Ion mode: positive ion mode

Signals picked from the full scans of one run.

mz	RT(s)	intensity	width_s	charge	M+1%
158.966	869	3.8e1	8	-	-
514.429	869	3.4e1	10	-	-
550.516	870	6.5e1	11	-	-
284.911	870	5.0e1	27	-	-
377.322	870	4.2e1	7	-	-
507.463	870	3.9e1	7	-	-
460.385	870	3.8e1	6	-	-
552.527	870	6.8e1	8	-	-
491.427	870	4.3e1	4	-	-
380.319	870	3.5e1	5	-	-
440.417	871	8.9e1	11	-	-
524.497	871	5.3e1	4	-	-
439.393	871	5.0e1	11	-	-
477.416	871	4.8e1	8	-	-
380.331	871	3.7e1	8	-	-
412.390	871	3.5e1	8	-	-
453.407	871	6.4e1	19	-	-
746.532	871	5.6e1	10	-	-
512.401	871	5.5e1	3	-	-
530.462	871	4.4e1	6	-	-
544.486	871	3.5e1	7	-	-
556.445	872	6.2e1	3	-	-
448.388	872	5.4e1	8	-	-
576.531	872	5.1e1	18	-	-
508.468	872	6.3e1	3	-	-
243.885	872	6.3e1	3	-	-
426.399	872	6.1e1	4	-	-
514.437	872	4.1e1	5	-	-
528.418	873	9.4e1	9	-	-
424.376	873	8.1e1	7	-	-
442.432	873	5.5e1	6	-	-
628.500	873	4.7e1	5	-	-
485.377	873	3.5e1	11	-	-
516.439	873	5.5e1	6	-	-
527.422	873	4.7e1	9	-	-
284.907	873	4.7e1	3	-	-
493.444	873	4.6e1	3	-	-
500.413	873	3.9e1	8	-	-
463.402	873	3.8e1	36	-	-
480.444	874	1.1e2	14	-	-
498.392	874	7.1e1	11	-	-
622.616	874	4.2e1	6	-	-
549.503	874	3.5e1	4	-	-
537.507	874	4.1e1	15	-	-
141.985	875	7.9e1	13	-	-
422.369	875	5.5e1	11	-	-
519.454	875	3.4e1	9	-	-
256.262	875	9.1e1	6	-	-
488.409	875	6.6e1	13	-	-
584.464	875	5.6e1	11	-	-
491.437	875	5.0e1	6	-	-
614.479	876	1.2e2	19	-	-
439.401	876	5.3e1	5	-	-
451.394	876	5.2e1	9	-	-
474.396	876	4.9e1	4	-	-
530.453	876	4.7e1	6	-	-
441.417	876	3.9e1	2	-	-
646.605	876	3.8e1	10	-	-
550.523	876	6.3e1	4	-	-
423.348	876	5.5e1	9	-	-
558.482	876	4.6e1	3	-	-
149.954	876	3.3e1	9	-	-
410.353	877	8.5e1	3	-	-
628.483	877	5.2e1	2	-	-
507.460	877	4.4e1	5	-	-
702.515	877	7.5e1	7	-	-
479.435	877	6.5e1	12	-	-
604.561	877	5.1e1	12	-	-
588.533	877	4.3e1	6	-	-
380.324	877	4.2e1	5	-	-
437.384	877	4.2e1	6	-	-
659.509	877	3.9e1	9	-	-
578.553	878	6.8e1	15	-	-
580.566	878	5.8e1	13	-	-
546.488	878	5.3e1	14	-	-
396.334	878	5.1e1	9	-	-
401.286	878	3.7e1	4	-	-
512.510	878	3.6e1	3	-	-
462.398	878	6.9e1	16	-	-
442.426	878	6.5e1	8	-	-
550.518	878	6.5e1	5	-	-
426.404	878	6.3e1	20	-	-
560.511	878	5.0e1	12	-	-
165.989	878	3.7e1	12	-	-
582.584	878	3.7e1	8	-	-
256.264	879	1.1e2	8	-	-
453.409	879	6.4e1	4	-	-
476.417	879	1.1e2	28	-	-
542.438	879	6.9e1	4	-	-
489.414	879	3.7e1	7	-	-
245.880	879	3.4e1	4	-	-
493.445	880	6.7e1	6	-	-
584.471	880	6.5e1	5	-	-
746.543	880	5.6e1	6	-	-
604.570	880	5.4e1	7	-	-
141.962	880	5.2e1	3	-	-
470.466	880	4.5e1	11	-	-
558.487	880	4.4e1	3	-	-
533.479	880	3.9e1	5	-	-
394.346	880	3.5e1	4	-	-
490.431	880	1.1e2	17	-	-
440.345	880	6.6e1	15	-	-
465.416	880	6.4e1	14	-	-
606.577	880	6.3e1	14	-	-
470.457	880	4.6e1	5	-	-
514.434	880	4.6e1	4	-	-
637.287	881	1.3e2	6	1	40
456.440	881	6.1e1	4	-	-
517.438	881	4.5e1	5	-	-
424.373	881	8.5e1	4	1	44
578.542	881	7.3e1	8	-	-
636.624	881	3.6e1	7	-	-
661.217	881	3.4e1	7	-	-
536.510	882	8.1e1	5	-	-
467.437	882	6.5e1	6	-	-
546.480	882	6.2e1	5	-	-
540.433	882	5.5e1	11	-	-
606.583	882	5.1e1	4	-	-
554.553	882	4.8e1	3	-	-
540.539	882	4.6e1	3	-	-
672.507	882	3.7e1	6	-	-
454.426	882	1.3e2	8	-	-
408.356	882	5.9e1	20	-	-
422.363	882	5.5e1	12	-	-
607.579	882	3.4e1	8	-	-
592.563	883	6.5e1	16	-	-
590.549	883	6.4e1	19	-	-
412.386	883	4.2e1	5	-	-
589.539	883	3.9e1	3	-	-
648.616	883	3.9e1	6	-	-
512.512	883	3.9e1	4	-	-
379.303	883	3.8e1	21	-	-
158.963	883	3.6e1	4	-	-
570.447	883	1.1e2	4	1	45
491.434	883	5.8e1	5	-	-
464.414	884	1.2e2	26	-	-
516.440	884	7.1e1	9	-	-
527.429	884	5.5e1	6	-	-
241.887	884	3.4e1	7	-	-
614.473	884	8.8e1	4	-	-
443.335	884	4.8e1	13	-	-
596.592	884	4.7e1	4	-	-
144.983	884	4.2e1	22	-	-
511.488	884	4.2e1	13	-	-
394.341	884	4.2e1	7	-	-
568.569	884	4.0e1	5	-	-
468.441	885	1.5e2	18	-	-
428.415	885	5.5e1	15	-	-
410.351	885	9.6e1	11	-	-
519.462	885	5.2e1	4	-	-
485.381	885	4.5e1	4	-	-
526.526	885	4.4e1	6	-	-
445.317	885	4.3e1	3	-	-
550.522	886	8.2e1	6	-	-
571.461	886	5.2e1	4	-	-
479.432	886	7.4e1	13	-	-
702.525	886	6.5e1	10	-	-
380.324	886	4.5e1	4	-	-
434.367	886	4.3e1	7	-	-
401.285	886	4.1e1	6	-	-
427.394	886	3.8e1	5	-	-
642.558	886	3.7e1	8	-	-
616.446	886	3.6e1	5	-	-
496.461	887	1.1e2	4	-	-
451.392	887	5.2e1	11	-	-
503.433	887	4.6e1	7	-	-
450.400	887	9.4e1	55	-	-
606.576	887	6.7e1	7	-	-
582.580	887	5.1e1	3	-	-
500.406	887	4.2e1	5	-	-
553.544	887	3.6e1	7	-	-
243.885	888	8.2e1	11	-	-
469.440	888	7.2e1	5	-	-
507.459	888	7.0e1	7	-	-
426.400	888	6.8e1	12	-	-
540.436	888	6.6e1	10	-	-
439.398	888	5.1e1	13	-	-
598.506	888	4.8e1	3	-	-
434.359	888	4.7e1	4	-	-
567.547	888	4.4e1	5	-	-
541.436	888	4.1e1	7	-	-
286.908	888	3.6e1	6	-	-
560.499	888	7.3e1	9	-	-
514.433	888	5.2e1	4	-	-
517.449	888	5.0e1	10	-	-
549.504	888	4.9e1	4	-	-
525.511	888	3.6e1	5	-	-
454.432	889	1.4e2	5	-	-
484.379	889	1.1e2	65	-	-
576.535	889	8.2e1	16	-	-
542.439	889	7.3e1	7	-	-
580.566	889	6.6e1	9	-	-
491.424	889	5.9e1	5	-	-
565.542	889	5.1e1	5	-	-
527.425	889	4.7e1	8	-	-
537.502	889	4.6e1	6	-	-
420.345	889	3.8e1	11	-	-
550.512	889	1.0e2	4	-	-
502.428	889	8.0e1	14	-	-
243.882	889	7.9e1	5	-	-
498.392	889	7.6e1	7	-	-
512.407	889	6.7e1	3	-	-
612.509	889	4.3e1	5	-	-
575.513	889	3.9e1	8	-	-
456.448	890	8.2e1	12	-	-
584.471	890	7.0e1	10	-	-
526.516	890	5.9e1	4	-	-
577.531	890	4.1e1	8	-	-
479.428	890	8.0e1	4	-	-
462.395	890	7.1e1	7	1	49
489.416	890	4.4e1	11	-	-
501.402	890	4.4e1	2	-	-
440.418	891	9.1e1	11	-	-
556.449	891	8.0e1	15	-	-
658.503	891	7.8e1	9	-	-
512.496	891	4.9e1	5	-	-
591.546	891	4.4e1	9	-	-
425.382	891	4.4e1	5	-	-
546.488	891	9.5e1	13	-	-
440.352	891	7.7e1	4	-	-
455.426	891	7.5e1	4	-	-
620.590	891	6.3e1	13	-	-
558.494	891	6.0e1	5	-	-
646.606	891	4.9e1	13	-	-
401.277	891	4.2e1	5	-	-
270.278	892	1.4e2	11	1	23
486.389	892	3.9e1	4	-	-
408.361	892	6.2e1	7	-	-
434.361	892	4.3e1	5	-	-
716.524	892	3.4e1	4	-	-
491.430	893	6.4e1	5	-	-
579.553	893	5.3e1	7	-	-
573.495	893	5.0e1	3	-	-
335.277	893	5.0e1	7	-	-
589.529	893	4.6e1	3	-	-
421.345	893	4.5e1	33	-	-
496.474	893	1.4e2	7	-	-
552.528	893	1.1e2	11	1	48
622.608	893	6.9e1	6	-	-
529.427	893	6.5e1	7	-	-
477.415	893	6.2e1	21	-	-
615.477	893	5.0e1	7	-	-
475.395	893	4.1e1	6	-	-
559.479	893	3.8e1	8	-	-
458.358	893	3.7e1	6	-	-
643.559	893	3.4e1	4	-	-
464.415	894	1.3e2	12	-	-
439.399	894	5.7e1	5	-	-
565.528	894	5.2e1	4	-	-
746.553	894	5.2e1	5	-	-
568.469	894	4.3e1	7	-	-
461.368	894	3.5e1	4	-	-
396.333	895	6.2e1	13	-	-
582.577	895	6.1e1	4	-	-
531.456	895	5.9e1	13	-	-
633.599	895	3.6e1	7	-	-
158.965	895	3.4e1	4	-	-
550.519	895	1.2e2	7	-	-
636.616	895	6.3e1	11	-	-
644.587	895	4.7e1	16	-	-
585.469	895	4.0e1	6	-	-
554.546	896	5.8e1	4	-	-
648.619	896	5.6e1	14	-	-
660.619	896	5.0e1	6	-	-
449.379	896	4.5e1	4	-	-
659.483	896	4.2e1	4	-	-
672.506	896	3.7e1	5	-	-
284.286	896	3.4e1	4	-	-
479.435	896	9.5e1	5	-	-
610.606	896	6.4e1	10	-	-
549.505	896	6.0e1	7	-	-
454.359	896	5.9e1	3	-	-
460.380	896	5.6e1	23	-	-
660.476	896	3.4e1	2	-	-
523.484	897	7.7e1	2	-	-
489.406	897	6.1e1	3	-	-
636.627	897	5.7e1	6	-	-
500.413	897	5.1e1	19	-	-
412.382	897	5.0e1	20	-	-
639.261	897	3.7e1	13	-	-
716.537	897	3.6e1	4	-	-
464.417	897	1.4e2	4	-	-
572.467	897	1.1e2	3	-	-
578.554	897	1.0e2	6	-	-
594.577	897	9.0e1	9	-	-
497.475	897	7.1e1	11	-	-
535.491	897	7.1e1	12	-	-
575.521	897	5.2e1	6	-	-
591.541	897	4.5e1	3	-	-
656.576	897	4.4e1	5	-	-
156.992	897	3.7e1	17	-	-
411.361	898	3.9e1	5	-	-
647.605	898	3.5e1	6	-	-
646.613	898	5.2e1	3	-	-
530.455	899	9.8e1	4	-	-
746.540	899	5.9e1	10	-	-
474.395	899	5.8e1	6	-	-
463.393	899	4.3e1	5	-	-
522.488	899	1.5e2	15	-	-
702.513	899	7.1e1	15	-	-
448.380	899	5.9e1	6	-	-
451.392	899	5.1e1	5	-	-
414.395	899	3.6e1	8	-	-
498.495	900	7.8e1	8	-	-
554.435	900	7.1e1	7	-	-
477.414	900	6.6e1	12	-	-
455.438	900	6.1e1	8	-	-
664.656	900	3.5e1	5	-	-
512.510	900	8.0e1	4	-	-
582.573	900	7.4e1	7	-	-
380.324	900	5.9e1	16	-	-
593.564	900	5.2e1	15	-	-
612.526	900	4.6e1	3	-	-
790.558	900	4.3e1	6	-	-
607.579	901	6.1e1	7	-	-
485.378	901	5.4e1	7	-	-
486.392	901	4.8e1	3	-	-
394.341	901	4.5e1	13	-	-
354.306	901	4.5e1	4	-	-
409.353	901	3.9e1	17	-	-
141.986	901	1.0e2	7	-	-
636.620	901	6.8e1	2	-	-
642.572	901	5.1e1	9	-	-
703.523	901	4.8e1	19	-	-
485.486	901	4.6e1	4	-	-
494.808	901	4.1e1	5	-	-
461.375	901	4.0e1	4	-	-
270.276	901	3.5e1	5	-	-
483.461	902	1.0e2	11	-	-
488.412	902	8.2e1	20	-	-
688.664	902	4.4e1	5	-	-
256.913	902	3.9e1	15	-	-
158.963	902	3.6e1	4	-	-
495.467	902	1.1e2	4	-	-
588.530	902	8.9e1	18	-	-
450.402	902	8.4e1	3	-	-
141.961	902	7.2e1	6	-	-
448.386	902	6.1e1	9	-	-
401.283	902	5.6e1	13	-	-
245.880	902	5.0e1	9	-	-
283.279	902	4.5e1	11	-	-
502.432	903	9.5e1	5	-	-
440.344	903	9.1e1	9	-	-
624.261	903	7.4e1	3	-	-
455.431	903	7.2e1	2	-	-
572.414	903	4.9e1	9	-	-
460.388	903	4.5e1	8	-	-
146.981	903	4.1e1	4	-	-
391.285	903	3.5e1	6	-	-
498.491	903	9.6e1	3	-	-
526.519	903	9.0e1	13	-	-
426.403	903	6.3e1	11	-	-
408.352	903	6.1e1	5	-	-
451.400	903	5.7e1	4	-	-
635.616	903	4.8e1	4	-	-
585.487	903	4.5e1	7	-	-
434.371	903	4.4e1	5	-	-
313.905	903	3.7e1	11	-	-
668.603	903	3.4e1	6	-	-
571.466	904	9.3e1	4	-	-
511.492	904	6.5e1	14	-	-
679.188	904	4.7e1	6	-	-
462.401	904	8.9e1	17	-	-
557.476	904	6.4e1	3	-	-
539.522	904	5.8e1	8	-	-
670.609	904	4.2e1	7	-	-
149.028	904	3.6e1	6	-	-
672.616	904	3.4e1	8	-	-
475.398	905	5.1e1	6	-	-
589.541	905	4.6e1	7	-	-
174.961	905	3.8e1	5	-	-
615.457	905	3.6e1	5	-	-
424.373	905	9.8e1	13	-	-
1241.493	905	8.6e1	3	1	62
571.474	905	7.8e1	3	-	-
643.230	905	7.7e1	5	-	-
636.629	905	6.7e1	3	-	-
637.255	905	4.6e1	6	-	-
656.600	905	4.1e1	4	-	-
453.781	905	3.9e1	10	-	-
582.485	905	3.6e1	6	-	-
476.416	906	1.2e2	18	-	-
455.422	906	8.1e1	5	-	-
677.177	906	7.8e1	8	-	-
610.615	906	6.2e1	10	-	-
678.190	906	6.1e1	6	-	-
669.234	906	4.5e1	5	-	-
618.579	906	1.0e2	21	-	-
634.606	906	1.0e2	10	-	-
512.505	906	9.2e1	17	-	-
621.591	906	8.8e1	4	-	-
531.458	906	7.8e1	7	-	-
577.538	906	7.2e1	15	-	-
623.625	906	6.2e1	6	-	-
653.251	906	5.5e1	6	-	-
804.578	906	3.8e1	12	-	-
158.968	906	3.8e1	12	-	-
419.335	906	3.7e1	9	-	-
619.238	906	3.3e1	5	-	-
620.595	907	1.2e2	16	-	-
